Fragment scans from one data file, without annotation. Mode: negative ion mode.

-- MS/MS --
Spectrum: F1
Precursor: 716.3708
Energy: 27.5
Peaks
• 61.9870 / 999

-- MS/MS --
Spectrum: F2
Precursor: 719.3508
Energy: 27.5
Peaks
• 59.0125 / 57
• 61.9870 / 835
• 69.0332 / 55
• 71.0124 / 63
• 83.0489 / 60
• 96.9587 / 31
• 101.0232 / 53
• 125.0957 / 32
• 161.0965 / 46
• 163.1120 / 42
• 179.1069 / 80
• 197.1175 / 666
• 198.1209 / 39
• 209.1176 / 676
• 210.1215 / 39
• 227.1282 / 47
• 253.0922 / 39
• 687.3228 / 999
• 688.3261 / 220
• 719.3530 / 172

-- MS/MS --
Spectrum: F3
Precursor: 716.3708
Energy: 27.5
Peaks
• 61.9870 / 999

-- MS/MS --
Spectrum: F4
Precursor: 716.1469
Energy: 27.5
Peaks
• 61.9870 / 84
• 121.0285 / 33
• 133.0284 / 141
• 149.0233 / 39
• 163.0392 / 42
• 165.0183 / 42
• 175.0389 / 34
• 284.0327 / 90
• 285.0405 / 82
• 297.0402 / 135
• 298.0473 / 93
• 299.0200 / 32
• 299.0548 / 180
• 313.0364 / 33
• 314.0420 / 33
• 327.0507 / 999
• 328.0542 / 97
• 329.0662 / 83
• 357.0613 / 184
• 429.0830 / 57
• 447.0924 / 112
• 653.1508 / 441
• 654.1550 / 99

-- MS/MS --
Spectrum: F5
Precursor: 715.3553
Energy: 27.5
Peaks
• 59.0125 / 137
• 61.9870 / 208
• 71.0124 / 51
• 97.0283 / 75
• 99.0077 / 67
• 101.0231 / 64
• 119.0489 / 43
• 125.0957 / 63
• 163.1120 / 53
• 171.1014 / 35
• 181.1226 / 152
• 183.1377 / 62
• 207.1021 / 406
• 209.1173 / 46
• 211.1334 / 999
• 212.1363 / 44
• 225.1127 / 792
• 226.1161 / 36
• 243.1226 / 98
• 461.2029 / 318
• 637.3192 / 33
• 655.3326 / 264
• 656.3398 / 37

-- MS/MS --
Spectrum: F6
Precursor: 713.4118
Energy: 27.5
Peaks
• 59.0125 / 159
• 111.0804 / 32
• 157.0861 / 999
• 158.0894 / 57
• 253.0930 / 51
• 277.2171 / 553
• 278.2198 / 38

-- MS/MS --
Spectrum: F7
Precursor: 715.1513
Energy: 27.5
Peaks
• 57.0331 / 59
• 83.0125 / 88
• 85.0282 / 438
• 111.0076 / 176
• 117.0334 / 85
• 119.0491 / 314
• 121.0284 / 202
• 123.0076 / 111
• 129.0183 / 359
• 138.0312 / 44
• 145.0284 / 281
• 153.0547 / 134
• 154.9975 / 36
• 163.0391 / 149
• 166.9977 / 103
• 173.0084 / 50
• 182.0212 / 242
• 185.0601 / 33
• 187.0758 / 94
• 197.0448 / 999
• 198.0479 / 40
• 203.0708 / 229
• 213.0548 / 42
• 231.0660 / 96
• 257.0453 / 32
• 265.0713 / 102
• 275.0559 / 41
• 371.0610 / 41

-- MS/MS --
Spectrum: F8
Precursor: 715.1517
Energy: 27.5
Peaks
• 57.0333 / 191
• 83.0126 / 110
• 85.0282 / 999
• 111.0077 / 202
• 117.0335 / 80
• 119.0492 / 266
• 121.0285 / 260
• 123.0077 / 123
• 129.0183 / 819
• 138.0312 / 85
• 145.0285 / 315
• 147.0290 / 59
• 147.0436 / 42
• 153.0548 / 229
• 163.0392 / 76
• 166.9976 / 119
• 173.0084 / 121
• 182.0213 / 414
• 187.0749 / 47
• 197.0449 / 933
• 198.0482 / 47
• 203.0707 / 117
• 213.0552 / 69
• 231.0652 / 53
• 265.0718 / 100
• 327.0723 / 80
• 371.0619 / 116
• 389.0728 / 72

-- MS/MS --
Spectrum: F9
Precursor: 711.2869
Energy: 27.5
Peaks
• 133.0285 / 338
• 135.0442 / 95
• 161.0235 / 999
• 162.0268 / 51
• 179.0343 / 51
• 711.2869 / 734

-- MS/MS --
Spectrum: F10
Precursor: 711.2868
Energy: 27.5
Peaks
• 59.0125 / 63
• 71.0125 / 48
• 85.0283 / 141
• 101.0232 / 35
• 133.0285 / 339
• 135.0442 / 121
• 147.0291 / 33
• 161.0235 / 999
• 162.0268 / 44
• 179.0340 / 61
• 191.0191 / 61
• 549.1249 / 39
• 711.2868 / 580

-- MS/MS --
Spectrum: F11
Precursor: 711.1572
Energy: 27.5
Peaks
• 57.0332 / 118
• 59.0125 / 88
• 71.0126 / 65
• 85.0282 / 999
• 101.0232 / 31
• 111.0075 / 41
• 129.0183 / 172
• 133.0285 / 175
• 135.0441 / 106
• 147.0289 / 268
• 161.0235 / 519
• 173.0087 / 37
• 179.0342 / 69
• 191.0190 / 540
• 209.0296 / 37
• 227.0711 / 50
• 549.1248 / 370
• 550.1250 / 55

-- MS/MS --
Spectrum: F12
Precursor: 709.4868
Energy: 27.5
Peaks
• 59.0124 / 88
• 69.0333 / 123
• 81.0333 / 224
• 83.0489 / 601
• 85.0282 / 469
• 133.0282 / 170
• 135.0441 / 182
• 137.0231 / 96
• 161.0237 / 387
• 179.0336 / 126
• 191.0188 / 155
• 209.0296 / 97
• 224.1760 / 161
• 225.1613 / 310
• 285.0397 / 126
• 385.0845 / 160
• 450.3408 / 97
• 451.3328 / 193
• 547.1461 / 122
• 595.4189 / 85
• 673.4648 / 629
• 674.4651 / 186
• 675.4796 / 540
• 676.4865 / 410
• 677.4925 / 364
• 691.4752 / 999
• 692.4800 / 246
• 709.4786 / 212

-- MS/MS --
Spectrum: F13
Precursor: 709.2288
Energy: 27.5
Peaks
• 117.0335 / 90
• 119.0491 / 999
• 120.0525 / 46
• 145.0285 / 170
• 163.0391 / 516
• 545.1816 / 113
• 709.2281 / 279

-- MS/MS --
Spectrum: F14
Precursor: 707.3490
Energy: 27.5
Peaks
• 59.0125 / 187
• 71.0125 / 181
• 73.0282 / 32
• 85.0281 / 43
• 87.0074 / 39
• 89.0231 / 146
• 101.0232 / 128
• 111.0804 / 104
• 113.0234 / 56
• 119.0338 / 43
• 125.0231 / 39
• 169.1222 / 48
• 179.0553 / 48
• 197.1176 / 474
• 199.1334 / 37
• 209.1176 / 53
• 211.1338 / 69
• 235.0822 / 34
• 263.2010 / 35
• 291.1963 / 132
• 309.2069 / 999
• 310.2101 / 78
• 397.1349 / 180
• 415.1455 / 328

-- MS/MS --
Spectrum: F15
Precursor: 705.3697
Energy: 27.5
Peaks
• 59.0125 / 36
• 61.9869 / 37
• 71.0126 / 37
• 83.0489 / 46
• 117.0335 / 45
• 145.0286 / 159
• 160.0155 / 57
• 163.1121 / 34
• 175.0396 / 49
• 209.1176 / 999
• 210.1205 / 47
• 227.1284 / 141
• 253.0922 / 67
• 259.1545 / 90

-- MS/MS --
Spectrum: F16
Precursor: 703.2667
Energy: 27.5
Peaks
• 59.0125 / 61
• 71.0125 / 73
• 75.0074 / 103
• 85.0282 / 111
• 87.0074 / 45
• 99.0076 / 54
• 101.0596 / 681
• 113.0233 / 122
• 249.0613 / 99
• 351.1295 / 999
• 352.1333 / 78

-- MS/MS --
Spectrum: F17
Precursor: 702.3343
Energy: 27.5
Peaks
• 61.9870 / 999

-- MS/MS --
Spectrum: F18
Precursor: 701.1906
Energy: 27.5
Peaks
• 71.0125 / 42
• 120.9954 / 999
• 133.0286 / 172
• 134.0364 / 235
• 135.0447 / 44
• 137.0234 / 270
• 139.0392 / 91
• 150.0675 / 55
• 153.0909 / 46
• 161.0236 / 58
• 175.0392 / 53
• 178.0264 / 427
• 179.0340 / 64
• 187.0972 / 64
• 193.0499 / 57
• 217.1077 / 104
• 269.0810 / 55
• 271.0610 / 107
• 286.0846 / 82
• 369.0976 / 336
• 370.1043 / 55
• 465.1551 / 415
• 466.1590 / 48
• 495.1673 / 91
• 549.1768 / 509
• 550.1795 / 97
• 561.1755 / 56
• 579.1871 / 168

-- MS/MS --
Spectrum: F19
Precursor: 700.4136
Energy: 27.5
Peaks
• 61.9870 / 999
• 209.1178 / 39
• 255.2330 / 48

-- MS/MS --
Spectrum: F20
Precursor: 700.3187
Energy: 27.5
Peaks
• 61.9870 / 999

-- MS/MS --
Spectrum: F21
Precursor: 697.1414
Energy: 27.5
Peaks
• 57.0333 / 52
• 59.0125 / 71
• 71.0125 / 63
• 85.0282 / 445
• 89.0234 / 39
• 125.0235 / 31
• 129.0184 / 36
• 137.0233 / 82
• 147.0287 / 35
• 191.0191 / 197
• 209.0297 / 999
• 210.0333 / 41
• 371.0610 / 48

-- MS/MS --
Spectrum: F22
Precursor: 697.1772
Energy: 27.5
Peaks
• 59.0125 / 999

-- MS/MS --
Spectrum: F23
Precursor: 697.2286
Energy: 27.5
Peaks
• 117.0335 / 93
• 119.0491 / 999
• 120.0524 / 39
• 145.0285 / 338
• 162.0314 / 45
• 163.0391 / 679
• 171.1014 / 50
• 289.1808 / 33
• 551.1946 / 36
• 697.2310 / 92

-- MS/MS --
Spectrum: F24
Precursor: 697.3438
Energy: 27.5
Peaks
• 59.0125 / 483
• 61.9869 / 294
• 71.0126 / 180
• 85.0282 / 72
• 87.0077 / 70
• 89.0231 / 73
• 101.0236 / 121
• 113.0231 / 72
• 119.0493 / 340
• 125.0961 / 171
• 145.0285 / 119
• 163.0390 / 204
• 171.1018 / 78
• 185.1177 / 112
• 205.1227 / 122
• 209.1181 / 162
• 221.1543 / 68
• 231.1386 / 149
• 233.1171 / 153
• 249.1491 / 129
• 383.2215 / 230
• 401.2328 / 367
• 419.2439 / 84
• 593.2935 / 151
• 619.3120 / 999
• 620.3155 / 223
• 637.3221 / 674
• 638.3269 / 103

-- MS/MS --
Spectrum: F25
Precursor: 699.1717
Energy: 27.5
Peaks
• 59.0125 / 59
• 61.9870 / 219
• 117.0333 / 212
• 119.0492 / 78
• 121.0284 / 194
• 123.0444 / 67
• 133.0285 / 38
• 145.0285 / 78
• 161.0231 / 73
• 162.0313 / 471
• 163.0392 / 79
• 171.1014 / 88
• 227.0346 / 102
• 270.0159 / 55
• 271.0245 / 179
• 285.0403 / 134
• 299.0194 / 622
• 300.0225 / 39
• 313.0354 / 193
• 314.0429 / 609
• 315.0446 / 48
• 328.0586 / 313
• 329.0663 / 999
• 330.0702 / 103
• 369.0973 / 213
• 535.1268 / 50
• 621.3253 / 123
• 699.1697 / 82

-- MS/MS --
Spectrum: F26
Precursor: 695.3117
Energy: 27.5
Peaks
• 59.0125 / 999
• 78.9577 / 111
• 695.3110 / 492

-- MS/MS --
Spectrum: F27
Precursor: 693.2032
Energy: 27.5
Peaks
• 91.0177 / 86
• 108.0204 / 43
• 123.0441 / 271
• 148.0520 / 47
• 152.0104 / 43
• 163.0752 / 37
• 167.0341 / 999
• 168.0373 / 49
• 368.0893 / 53
• 369.0965 / 91
• 483.1081 / 51
• 531.1502 / 91

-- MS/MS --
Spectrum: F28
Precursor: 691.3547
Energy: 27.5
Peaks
• 59.0125 / 491
• 71.0125 / 440
• 73.0283 / 58
• 85.0283 / 73
• 87.0075 / 92
• 89.0231 / 337
• 97.0282 / 64
• 101.0232 / 315
• 113.0233 / 143
• 119.0340 / 102
• 121.1012 / 199
• 125.0235 / 125
• 143.0342 / 59
• 161.0448 / 66
• 171.1018 / 598
• 179.0554 / 76
• 209.1177 / 57
• 211.1331 / 93
• 235.0819 / 139
• 275.2015 / 553
• 276.2052 / 61
• 293.2121 / 981
• 294.2156 / 81
• 305.0892 / 46
• 397.1348 / 999
• 398.1372 / 92
• 415.1457 / 528
• 416.1463 / 59

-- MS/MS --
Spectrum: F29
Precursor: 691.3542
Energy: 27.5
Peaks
• 59.0125 / 344
• 71.0126 / 328
• 73.0282 / 45
• 83.0127 / 36
• 85.0283 / 60
• 87.0075 / 63
• 89.0232 / 273
• 97.0284 / 43
• 101.0232 / 225
• 113.0233 / 115
• 119.0339 / 83
• 125.0235 / 87
• 143.0340 / 51
• 161.0446 / 53
• 179.0552 / 67
• 209.1183 / 35
• 211.1339 / 65
• 235.0819 / 89
• 235.1700 / 390
• 236.1735 / 34
• 275.2015 / 474
• 276.2050 / 47
• 293.2122 / 999
• 294.2155 / 110
• 397.1350 / 703
• 398.1398 / 51
• 415.1456 / 409
• 416.1505 / 41

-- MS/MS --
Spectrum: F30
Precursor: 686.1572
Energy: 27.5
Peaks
• 61.9870 / 450
• 71.0121 / 31
• 85.0280 / 34
• 119.0489 / 51
• 163.0390 / 61
• 243.0296 / 205
• 255.0300 / 108
• 257.0446 / 38
• 270.0162 / 33
• 271.0247 / 290
• 272.0306 / 51
• 285.0400 / 76
• 299.0196 / 354
• 300.0271 / 340
• 314.0433 / 405
• 315.0509 / 902
• 316.0544 / 66
• 623.1614 / 999
• 624.1652 / 184

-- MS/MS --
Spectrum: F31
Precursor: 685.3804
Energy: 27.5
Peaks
• 59.0126 / 44
• 61.9869 / 17
• 69.0332 / 22
• 71.0124 / 14
• 85.0283 / 25
• 87.0076 / 15
• 134.0360 / 33
• 137.0232 / 18
• 149.0596 / 17
• 150.0676 / 382
• 160.0157 / 56
• 163.0757 / 55
• 164.0833 / 58
• 175.0391 / 50
• 178.0984 / 18
• 179.1069 / 200
• 193.0500 / 17
• 285.0399 / 22
• 313.0343 / 28
• 343.2132 / 51
• 462.2973 / 23
• 477.3225 / 72
• 505.3170 / 26
• 522.3201 / 24
• 523.3272 / 278
• 524.3293 / 34
• 601.1771 / 15
• 685.3799 / 999

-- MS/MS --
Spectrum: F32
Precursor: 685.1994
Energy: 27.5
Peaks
• 59.0125 / 360
• 71.0126 / 106
• 85.0283 / 54
• 101.0233 / 86
• 113.0231 / 54
• 125.0234 / 54
• 132.0207 / 173
• 133.0280 / 57
• 134.0363 / 589
• 137.0232 / 56
• 149.0603 / 108
• 160.0157 / 876
• 175.0392 / 999
• 176.0431 / 70
• 178.0261 / 86
• 193.0500 / 512
• 285.0412 / 109
• 313.0352 / 275
• 314.0423 / 68
• 337.0926 / 56
• 379.1022 / 102
• 541.1564 / 85
• 559.1639 / 93
• 583.1648 / 150
• 601.1769 / 331
• 625.1739 / 103
• 643.1877 / 233
• 685.1892 / 56

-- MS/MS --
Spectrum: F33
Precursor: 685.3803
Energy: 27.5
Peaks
• 59.0126 / 41
• 61.9871 / 50
• 71.0124 / 25
• 85.0281 / 22
• 87.0076 / 21
• 120.9955 / 158
• 125.0232 / 16
• 135.0441 / 12
• 149.0599 / 12
• 150.0677 / 204
• 161.0231 / 19
• 163.0756 / 87
• 164.0830 / 34
• 175.0388 / 13
• 179.1069 / 113
• 285.0410 / 19
• 313.0349 / 30
• 341.2345 / 28
• 343.2130 / 34
• 462.2964 / 13
• 476.3140 / 22
• 477.3199 / 41
• 504.3094 / 25
• 505.3144 / 27
• 522.3176 / 60
• 523.3271 / 174
• 524.3323 / 22
• 685.3805 / 999

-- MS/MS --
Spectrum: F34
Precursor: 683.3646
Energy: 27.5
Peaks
• 59.0125 / 457
• 71.0125 / 107
• 73.0281 / 39
• 85.0280 / 41
• 87.0076 / 64
• 89.0230 / 41
• 101.0233 / 105
• 113.0231 / 59
• 145.0490 / 34
• 171.1019 / 120
• 235.0823 / 75
• 293.2108 / 38
• 325.2525 / 50
• 341.2478 / 36
• 343.2642 / 65
• 359.2590 / 50
• 369.2429 / 120
• 387.2543 / 302
• 388.2557 / 42
• 405.2650 / 249
• 595.3475 / 31
• 623.3434 / 999
• 624.3465 / 204

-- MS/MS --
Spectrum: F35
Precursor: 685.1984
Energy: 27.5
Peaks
• 59.0125 / 83
• 132.0207 / 251
• 134.0363 / 80
• 160.0158 / 897
• 161.0191 / 37
• 175.0393 / 999
• 176.0426 / 51
• 193.0500 / 121
• 285.0405 / 33
• 399.1081 / 49
• 625.1779 / 48
• 643.1872 / 46
• 685.1975 / 162

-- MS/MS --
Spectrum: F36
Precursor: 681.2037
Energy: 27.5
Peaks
• 59.0125 / 235
• 71.0125 / 214
• 85.0284 / 31
• 89.0232 / 242
• 101.0232 / 98
• 113.0232 / 84
• 119.0339 / 98
• 119.0493 / 33
• 145.0287 / 34
• 161.0441 / 38
• 179.0553 / 154
• 226.0631 / 999
• 227.0669 / 73
• 241.0867 / 955
• 242.0898 / 87
• 341.1087 / 631
• 342.1120 / 34

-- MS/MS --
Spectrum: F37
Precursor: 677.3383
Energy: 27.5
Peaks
• 59.0125 / 157
• 71.0125 / 113
• 85.0279 / 82
• 97.0644 / 73
• 101.0234 / 79
• 151.1114 / 172
• 165.1272 / 91
• 169.1224 / 999
• 171.1020 / 138
• 201.1124 / 353
• 207.0996 / 78
• 209.1176 / 472
• 211.1345 / 110
• 213.1131 / 167
• 221.1163 / 52
• 227.1275 / 53
• 233.1153 / 420
• 251.1248 / 95
• 253.0923 / 69
• 261.1103 / 89
• 327.2171 / 465
• 349.1995 / 604
• 449.1990 / 63
• 633.3113 / 399
• 634.3153 / 85
• 659.3286 / 880
• 660.3302 / 166
• 677.3340 / 328

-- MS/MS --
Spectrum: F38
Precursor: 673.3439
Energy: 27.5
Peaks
• 83.0490 / 42
• 163.1120 / 34
• 209.1178 / 999
• 210.1212 / 62
• 227.1284 / 127
• 253.0925 / 57

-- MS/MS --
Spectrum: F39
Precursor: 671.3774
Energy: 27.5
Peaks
• 59.0125 / 67
• 61.9869 / 99
• 71.0126 / 62
• 78.9577 / 55
• 119.0490 / 66
• 127.0505 / 171
• 128.0342 / 54
• 129.1024 / 62
• 152.9952 / 50
• 163.0397 / 59
• 163.1120 / 51
• 165.1028 / 150
• 182.1287 / 88
• 200.1397 / 192
• 207.1014 / 152
• 208.1084 / 317
• 209.1175 / 317
• 210.1218 / 41
• 225.1126 / 179
• 226.1190 / 248
• 227.1277 / 61
• 253.0942 / 44
• 255.2340 / 57
• 329.0675 / 48
• 410.2407 / 812
• 411.2425 / 91
• 653.3740 / 175
• 671.3801 / 999

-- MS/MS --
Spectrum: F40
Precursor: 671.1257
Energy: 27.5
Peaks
• 59.0125 / 75
• 61.9870 / 34
• 71.0125 / 103
• 72.9918 / 38
• 75.0075 / 41
• 85.0283 / 212
• 87.0074 / 31
• 95.0126 / 53
• 99.0076 / 65
• 103.0025 / 39
• 113.0233 / 400
• 123.0077 / 31
• 137.0235 / 31
• 151.0028 / 42
• 175.0242 / 105
• 271.0245 / 54
• 299.0198 / 332
• 300.0243 / 60
• 313.0352 / 48
• 314.0430 / 287
• 315.0478 / 41
• 329.0666 / 323
• 419.0779 / 36
• 463.0671 / 56
• 495.0934 / 999
• 496.0963 / 160
• 671.1243 / 77

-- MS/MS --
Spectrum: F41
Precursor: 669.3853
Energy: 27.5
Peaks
• 149.0598 / 55
• 150.0676 / 433
• 151.0712 / 17
• 163.0755 / 99
• 164.0835 / 54
• 176.0836 / 16
• 178.0991 / 36
• 179.1069 / 126
• 209.1174 / 17
• 327.2172 / 46
• 446.3035 / 87
• 461.3270 / 103
• 462.3296 / 15
• 488.3134 / 15
• 489.3249 / 22
• 506.3221 / 26
• 507.3324 / 252
• 508.3368 / 44
• 669.3853 / 999

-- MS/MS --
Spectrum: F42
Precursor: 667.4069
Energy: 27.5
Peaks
• 59.0125 / 57
• 171.1018 / 883
• 172.1049 / 39
• 253.0926 / 58
• 277.2171 / 999
• 278.2206 / 97

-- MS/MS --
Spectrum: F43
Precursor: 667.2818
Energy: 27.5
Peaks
• 59.0125 / 461
• 71.0125 / 394
• 73.0280 / 78
• 78.9577 / 37
• 83.0124 / 65
• 85.0281 / 150
• 87.0073 / 65
• 89.0231 / 223
• 97.0279 / 54
• 101.0232 / 295
• 113.0234 / 152
• 119.0337 / 88
• 119.0492 / 48
• 125.0233 / 134
• 143.0338 / 50
• 161.0443 / 64
• 179.0548 / 44
• 209.1177 / 817
• 210.1215 / 49
• 235.0817 / 114
• 285.0396 / 63
• 313.0358 / 126
• 397.1349 / 999
• 398.1388 / 88
• 415.1456 / 318
• 607.2670 / 46
• 607.3688 / 224
• 625.3786 / 173

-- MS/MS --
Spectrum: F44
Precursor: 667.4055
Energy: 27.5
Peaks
• 171.1017 / 999
• 172.1051 / 49
• 253.0926 / 50
• 277.2171 / 483
• 278.2206 / 50

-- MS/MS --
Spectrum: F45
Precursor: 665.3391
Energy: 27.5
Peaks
• 57.0332 / 38
• 59.0125 / 73
• 61.9869 / 64
• 69.9450 / 44
• 71.0126 / 60
• 85.0283 / 31
• 89.0231 / 38
• 97.0646 / 104
• 101.0233 / 55
• 123.0805 / 50
• 125.0961 / 770
• 187.0968 / 534
• 209.1177 / 404
• 227.1285 / 49
• 253.0926 / 42
• 405.1761 / 46
• 423.1877 / 115
• 615.2992 / 58
• 633.3127 / 999
• 634.3157 / 189

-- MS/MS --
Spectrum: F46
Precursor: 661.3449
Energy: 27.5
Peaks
• 59.0126 / 166
• 61.9870 / 56
• 71.0125 / 240
• 73.0283 / 56
• 78.9579 / 56
• 79.9561 / 84
• 80.9639 / 451
• 83.0127 / 54
• 85.0282 / 80
• 87.0076 / 303
• 89.0232 / 126
• 94.9796 / 121
• 101.0233 / 126
• 113.0232 / 145
• 125.0231 / 52
• 152.9851 / 61
• 161.0449 / 58
• 164.9850 / 83
• 179.0551 / 61
• 225.0070 / 130
• 277.2172 / 481
• 278.2196 / 54
• 291.2336 / 116
• 323.0982 / 157
• 341.1086 / 334
• 577.2684 / 999
• 579.2740 / 181
• 601.3215 / 61

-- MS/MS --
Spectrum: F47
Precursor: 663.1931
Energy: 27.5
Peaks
• 93.0333 / 366
• 137.0234 / 999
• 138.0266 / 35
• 148.0519 / 45

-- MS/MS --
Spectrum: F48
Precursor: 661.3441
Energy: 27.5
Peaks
• 59.0126 / 434
• 61.9870 / 63
• 70.0963 / 93
• 71.0125 / 523
• 78.9578 / 147
• 79.9561 / 104
• 80.9639 / 574
• 85.0282 / 88
• 87.0075 / 135
• 89.0232 / 388
• 94.9795 / 111
• 101.0233 / 231
• 113.0233 / 154
• 119.0338 / 184
• 122.9746 / 60
• 143.0341 / 67
• 152.9957 / 62
• 161.0446 / 88
• 164.9851 / 102
• 179.0555 / 209
• 225.0068 / 145
• 277.2172 / 858
• 278.2212 / 88
• 323.0982 / 230
• 341.1088 / 549
• 577.2684 / 999
• 579.2691 / 248
• 601.3217 / 94

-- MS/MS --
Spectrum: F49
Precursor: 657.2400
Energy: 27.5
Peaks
• 58.0045 / 48
• 59.0125 / 960
• 71.0125 / 751
• 72.9920 / 60
• 85.0282 / 149
• 87.0073 / 60
• 89.0232 / 999
• 95.0126 / 75
• 101.0232 / 396
• 113.0233 / 321
• 119.0339 / 419
• 125.0232 / 39
• 131.0337 / 47
• 143.0343 / 97
• 149.0442 / 33
• 161.0446 / 98
• 179.0554 / 458

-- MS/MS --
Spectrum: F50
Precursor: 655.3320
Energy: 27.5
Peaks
• 59.0125 / 999
• 61.9869 / 151
• 71.0126 / 205
• 78.9578 / 34
• 85.0282 / 47
• 87.0075 / 44
• 89.0231 / 178
• 97.0284 / 74
• 101.0230 / 141
• 113.0234 / 62
• 119.0344 / 45
• 125.0234 / 75
• 141.0161 / 580
• 143.0333 / 41
• 207.1016 / 53
• 211.1341 / 116
• 235.0827 / 43
• 255.2330 / 288
• 256.2360 / 234
• 257.2388 / 111
• 397.1333 / 128
• 398.1386 / 177
• 399.1394 / 174
• 415.1415 / 45
• 416.1502 / 72
• 417.1499 / 61
• 595.2792 / 38
• 637.3210 / 59

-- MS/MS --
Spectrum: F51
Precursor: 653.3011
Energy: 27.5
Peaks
• 78.9577 / 999
• 148.9999 / 56
• 285.1260 / 43
• 447.1337 / 60
• 653.3008 / 615

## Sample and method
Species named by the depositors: Cyperus rotundus
Acquired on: Q Exactive
Project: Reference metabolome of Cyperus rotundus, several tissues, redundant spectra removed
